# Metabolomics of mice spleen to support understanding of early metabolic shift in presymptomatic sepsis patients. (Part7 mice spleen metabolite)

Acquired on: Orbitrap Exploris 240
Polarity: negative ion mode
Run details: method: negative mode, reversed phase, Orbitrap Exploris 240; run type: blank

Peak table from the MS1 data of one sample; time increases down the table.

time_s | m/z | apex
521 | 142.929 | 3.2e4
521 | 494.816 | 3.2e4
521 | 171.947 | 3.1e4
521 | 251.914 | 2.8e4
521 | 466.796 | 2.5e4
522 | 656.715 | 9.1e4
522 | 505.801 | 4.6e4
522 | 216.870 | 3.6e4
522 | 407.879 | 3.5e4
522 | 480.793 | 3.0e4
522 | 517.779 | 2.8e4
522 | 778.711 | 2.7e4
523 | 102.933 | 6.6e4
523 | 205.883 | 5.0e4
523 | 766.694 | 3.8e4
523 | 576.862 | 3.3e4
523 | 299.825 | 3.2e4
523 | 481.793 | 2.9e4
523 | 343.893 | 2.9e4
523 | 89.941 | 2.7e4
523 | 293.885 | 1.0e5
523 | 133.904 | 3.5e4
523 | 102.957 | 3.2e4
523 | 330.899 | 2.8e4
523 | 666.766 | 2.6e4
524 | 223.901 | 9.8e4
524 | 670.780 | 7.7e4
524 | 375.843 | 5.6e4
524 | 624.707 | 4.6e4
524 | 325.907 | 3.4e4
524 | 403.849 | 3.1e4
524 | 579.813 | 3.0e4
524 | 117.000 | 3.0e4
524 | 191.946 | 2.5e4
525 | 439.889 | 6.2e4
525 | 541.824 | 3.4e4
525 | 228.897 | 3.3e4
525 | 261.881 | 2.8e4
525 | 114.918 | 1.0e5
525 | 102.933 | 7.5e4
525 | 672.781 | 4.0e4
525 | 221.842 | 2.9e4
525 | 124.891 | 2.5e4
526 | 162.934 | 3.2e4
527 | 314.848 | 3.1e4
527 | 174.865 | 2.6e4
527 | 414.851 | 2.5e4
527 | 346.864 | 5.0e4
527 | 297.925 | 4.2e4
527 | 248.922 | 4.0e4
528 | 412.192 | 8.0e4
528 | 615.194 | 5.9e4
528 | 544.204 | 5.7e4
528 | 542.247 | 5.7e4
528 | 401.958 | 4.6e4
528 | 293.179 | 4.5e4
528 | 204.897 | 3.8e4
528 | 380.922 | 3.8e4
528 | 305.870 | 3.6e4
528 | 189.940 | 3.5e4
528 | 147.939 | 3.3e4
528 | 152.978 | 3.3e4
528 | 306.908 | 2.8e4
529 | 456.305 | 7.9e4
529 | 677.239 | 7.6e4
529 | 501.202 | 7.0e4
529 | 574.144 | 6.5e4
529 | 557.198 | 6.1e4
529 | 442.167 | 6.1e4
529 | 687.194 | 5.3e4
529 | 755.180 | 4.9e4
529 | 839.140 | 4.8e4
529 | 561.232 | 4.6e4
529 | 214.926 | 4.5e4
529 | 745.226 | 4.5e4
529 | 629.221 | 4.2e4
529 | 203.074 | 4.1e4
529 | 695.139 | 3.9e4
529 | 231.924 | 3.8e4
529 | 131.944 | 3.7e4
529 | 829.184 | 3.6e4
529 | 186.934 | 3.5e4
529 | 186.114 | 3.4e4
529 | 764.133 | 3.2e4
529 | 355.158 | 2.8e4
529 | 154.974 | 2.7e4
529 | 565.239 | 1.0e5
529 | 647.206 | 1.0e5
529 | 703.167 | 1.0e5
529 | 715.200 | 1.0e5
529 | 793.136 | 9.8e4
529 | 110.976 | 9.4e4
529 | 92.920 | 7.8e4
529 | 455.188 | 6.4e4
529 | 469.264 | 6.3e4
529 | 683.256 | 5.7e4
529 | 647.131 | 5.5e4
529 | 187.098 | 4.7e4
529 | 611.156 | 4.6e4
529 | 598.240 | 4.4e4
529 | 357.911 | 4.2e4
529 | 495.267 | 3.9e4
529 | 323.169 | 3.1e4
529 | 377.892 | 2.9e4
530 | 102.934 | 8.1e4
530 | 141.936 | 4.6e4
530 | 600.237 | 4.6e4
530 | 178.904 | 4.3e4
530 | 444.879 | 4.1e4
530 | 104.929 | 4.1e4
530 | 159.887 | 3.2e4
530 | 367.906 | 1.0e5
530 | 219.951 | 8.0e4
530 | 393.249 | 6.7e4
530 | 474.107 | 6.1e4
530 | 384.874 | 4.1e4
530 | 507.876 | 4.1e4
530 | 385.163 | 3.4e4
530 | 130.940 | 2.6e4
531 | 472.109 | 8.1e4
531 | 403.849 | 3.1e4
531 | 119.033 | 3.0e4
532 | 377.161 | 9.9e4
532 | 445.149 | 6.2e4
532 | 176.949 | 3.0e4
532 | 327.906 | 3.6e4
532 | 130.984 | 3.4e4
532 | 520.910 | 2.7e4
532 | 518.831 | 2.4e4
533 | 541.824 | 3.6e4
533 | 481.793 | 2.6e4
533 | 748.724 | 2.5e4
534 | 126.874 | 3.2e4
534 | 256.921 | 2.6e4
534 | 462.878 | 8.3e4
534 | 102.933 | 7.6e4
534 | 573.789 | 3.9e4
534 | 539.826 | 3.6e4
534 | 340.203 | 3.3e4
534 | 342.854 | 3.2e4
534 | 744.784 | 3.1e4
534 | 124.891 | 2.8e4
535 | 594.838 | 3.5e4
535 | 263.866 | 3.2e4
535 | 159.008 | 2.7e4
535 | 343.893 | 2.6e4
536 | 556.817 | 4.8e4
536 | 284.878 | 3.8e4
536 | 171.947 | 3.8e4
536 | 209.919 | 3.2e4
536 | 778.710 | 2.6e4
536 | 261.881 | 2.6e4
536 | 477.779 | 2.4e4
536 | 544.997 | 8.7e4
536 | 339.807 | 6.2e4
536 | 210.867 | 5.5e4
536 | 530.792 | 3.7e4
536 | 330.827 | 3.2e4
536 | 240.855 | 2.6e4
536 | 588.821 | 2.6e4
537 | 141.868 | 3.6e4
537 | 236.879 | 2.5e4
538 | 219.951 | 8.6e4
538 | 525.087 | 8.5e4
538 | 593.074 | 7.5e4
538 | 661.062 | 7.3e4
538 | 515.131 | 5.6e4
538 | 171.886 | 4.2e4
538 | 739.005 | 4.1e4
538 | 603.030 | 3.3e4
538 | 271.874 | 3.3e4
538 | 157.863 | 3.1e4
538 | 306.908 | 2.9e4
538 | 324.908 | 2.8e4
538 | 318.872 | 2.8e4
538 | 673.743 | 2.5e4
538 | 75.009 | 2.4e4
538 | 396.146 | 1.0e5
538 | 174.952 | 4.2e4
538 | 224.909 | 4.0e4
538 | 216.870 | 3.6e4
538 | 463.890 | 3.6e4
538 | 403.849 | 3.0e4
538 | 690.750 | 2.8e4
538 | 236.920 | 2.5e4
539 | 102.934 | 7.3e4
539 | 165.844 | 4.5e4
539 | 292.883 | 3.3e4
539 | 348.839 | 3.1e4
540 | 204.974 | 3.5e4
540 | 136.906 | 2.7e4
540 | 261.900 | 2.4e4
540 | 672.780 | 3.9e4
540 | 519.778 | 3.6e4
540 | 187.889 | 3.2e4
540 | 611.717 | 2.8e4
540 | 538.826 | 2.6e4
541 | 171.879 | 3.6e4
541 | 165.894 | 3.1e4
541 | 355.849 | 2.5e4
542 | 219.951 | 8.3e4
542 | 293.179 | 4.9e4
542 | 186.934 | 3.7e4
542 | 385.163 | 3.6e4
542 | 124.891 | 3.5e4
542 | 179.903 | 2.6e4
542 | 557.871 | 2.6e4
542 | 793.690 | 3.3e4
542 | 149.004 | 3.1e4
543 | 431.107 | 5.0e4
543 | 380.922 | 4.4e4
543 | 182.902 | 3.0e4
544 | 400.069 | 7.3e4
544 | 421.078 | 5.9e4
544 | 438.178 | 5.8e4
544 | 417.208 | 5.4e4
544 | 489.175 | 5.1e4
544 | 517.780 | 3.7e4
544 | 152.978 | 2.8e4
544 | 219.951 | 9.7e4
544 | 421.188 | 5.9e4
544 | 550.125 | 5.8e4
544 | 490.169 | 4.4e4
544 | 492.167 | 4.3e4
544 | 480.140 | 4.2e4
544 | 384.874 | 4.0e4
544 | 484.135 | 3.9e4
544 | 119.033 | 3.6e4
544 | 404.954 | 3.4e4
544 | 305.870 | 3.4e4
544 | 84.991 | 2.8e4
544 | 167.924 | 2.5e4
545 | 383.221 | 5.9e4
545 | 510.083 | 5.9e4
545 | 476.104 | 5.4e4
545 | 593.099 | 4.6e4
545 | 444.166 | 4.0e4
545 | 290.890 | 3.8e4
545 | 321.872 | 2.7e4
545 | 256.921 | 2.4e4
546 | 508.086 | 6.5e4
546 | 434.137 | 5.9e4
546 | 256.867 | 4.3e4
546 | 114.949 | 4.2e4
546 | 508.135 | 3.8e4
546 | 130.984 | 3.7e4
546 | 199.851 | 2.9e4
546 | 143.914 | 2.9e4
546 | 145.935 | 2.9e4
546 | 203.074 | 2.9e4
546 | 330.899 | 4.0e4
546 | 184.890 | 3.1e4
546 | 372.899 | 2.9e4
547 | 519.778 | 4.0e4
547 | 156.895 | 3.3e4
547 | 594.838 | 3.1e4
547 | 494.816 | 3.0e4
547 | 464.879 | 2.9e4
548 | 455.188 | 4.1e4
548 | 616.769 | 3.4e4
548 | 466.796 | 3.2e4
548 | 443.332 | 9.5e4
548 | 209.919 | 4.4e4
548 | 328.891 | 3.2e4
549 | 219.951 | 9.6e4
549 | 476.831 | 6.3e4
549 | 542.249 | 5.7e4
549 | 522.193 | 3.8e4
549 | 187.098 | 2.9e4
549 | 330.827 | 2.8e4
550 | 121.923 | 4.1e4
550 | 248.922 | 3.9e4
550 | 223.951 | 3.6e4
550 | 314.848 | 3.2e4
550 | 451.808 | 3.2e4
550 | 186.853 | 3.1e4
550 | 302.874 | 3.1e4
550 | 236.920 | 2.9e4
550 | 365.884 | 2.7e4
550 | 204.018 | 4.3e4
550 | 617.768 | 3.5e4
550 | 201.867 | 3.3e4
550 | 181.907 | 2.9e4
550 | 274.960 | 2.6e4
550 | 209.929 | 2.5e4
551 | 557.202 | 9.2e4
551 | 171.947 | 5.9e4
551 | 83.931 | 5.0e4
551 | 567.157 | 4.7e4
551 | 464.803 | 4.4e4
551 | 271.874 | 3.8e4
551 | 407.879 | 3.6e4
551 | 263.866 | 3.5e4
551 | 227.901 | 3.4e4
551 | 744.785 | 3.3e4
551 | 142.929 | 3.3e4
551 | 598.778 | 2.8e4
551 | 236.879 | 2.6e4
551 | 182.902 | 2.4e4
552 | 506.205 | 9.0e4
552 | 738.767 | 6.1e4
552 | 406.122 | 4.1e4
552 | 416.150 | 4.6e4
552 | 530.792 | 3.8e4
552 | 748.722 | 3.6e4
552 | 188.888 | 3.2e4
552 | 141.868 | 3.1e4
552 | 357.922 | 3.1e4
552 | 538.826 | 3.0e4
553 | 271.228 | 4.7e4
553 | 203.074 | 4.1e4
553 | 204.897 | 3.8e4
553 | 284.877 | 3.6e4
553 | 132.923 | 3.3e4
553 | 678.797 | 3.1e4
554 | 238.858 | 4.3e4
554 | 86.947 | 2.9e4
554 | 87.925 | 4.2e4
554 | 288.936 | 3.7e4
554 | 131.944 | 3.4e4
554 | 355.849 | 3.4e4
554 | 235.934 | 3.2e4
555 | 102.934 | 7.9e4
555 | 452.923 | 5.0e4
555 | 582.881 | 3.8e4
555 | 414.851 | 3.4e4
556 | 564.060 | 6.9e4
556 | 396.077 | 4.7e4
556 | 202.929 | 4.2e4
556 | 186.934 | 3.8e4
556 | 766.695 | 3.7e4
556 | 398.887 | 3.6e4
556 | 380.922 | 3.4e4
556 | 126.905 | 3.1e4
556 | 159.887 | 2.5e4
556 | 480.103 | 9.5e4
556 | 510.133 | 8.9e4
556 | 402.066 | 8.5e4
556 | 434.049 | 8.2e4
556 | 470.074 | 7.9e4
556 | 431.108 | 7.7e4
556 | 520.162 | 7.6e4
556 | 423.075 | 7.3e4
556 | 436.045 | 7.0e4
556 | 472.071 | 5.7e4
556 | 490.132 | 4.9e4
556 | 482.100 | 4.4e4
556 | 461.179 | 4.0e4
556 | 417.849 | 3.8e4
556 | 324.908 | 2.7e4
557 | 699.962 | 1.0e5
557 | 701.961 | 5.1e4
557 | 248.922 | 4.2e4
557 | 445.092 | 3.6e4
557 | 447.092 | 3.5e4
557 | 617.768 | 3.2e4
557 | 147.942 | 3.4e4
557 | 483.792 | 3.2e4
557 | 384.874 | 3.1e4
557 | 679.706 | 2.7e4
558 | 541.824 | 3.9e4
558 | 342.854 | 3.8e4
558 | 236.920 | 3.7e4
558 | 348.839 | 3.3e4
558 | 602.765 | 2.4e4
559 | 250.145 | 7.7e4
559 | 187.873 | 2.9e4
559 | 538.802 | 2.7e4
559 | 204.018 | 5.9e4
559 | 371.291 | 5.7e4
559 | 173.876 | 2.7e4
559 | 223.951 | 2.6e4
559 | 117.000 | 2.5e4
559 | 557.871 | 2.4e4
560 | 102.933 | 6.9e4
560 | 324.835 | 5.2e4
560 | 327.906 | 3.5e4
560 | 343.893 | 3.3e4
560 | 251.938 | 3.1e4
560 | 557.813 | 2.6e4
561 | 624.755 | 4.7e4
561 | 392.894 | 3.7e4
561 | 672.780 | 3.4e4
561 | 520.910 | 3.2e4
561 | 365.884 | 3.2e4
561 | 591.761 | 2.7e4
561 | 202.929 | 2.7e4
561 | 426.103 | 2.6e4
561 | 616.767 | 2.4e4
561 | 278.890 | 4.6e4
561 | 474.781 | 4.1e4
561 | 302.874 | 3.8e4
561 | 262.858 | 2.8e4
561 | 179.903 | 2.6e4
562 | 178.904 | 4.1e4
562 | 221.842 | 3.9e4
562 | 690.750 | 3.6e4
562 | 630.764 | 3.0e4
563 | 517.779 | 3.6e4
563 | 260.902 | 3.1e4
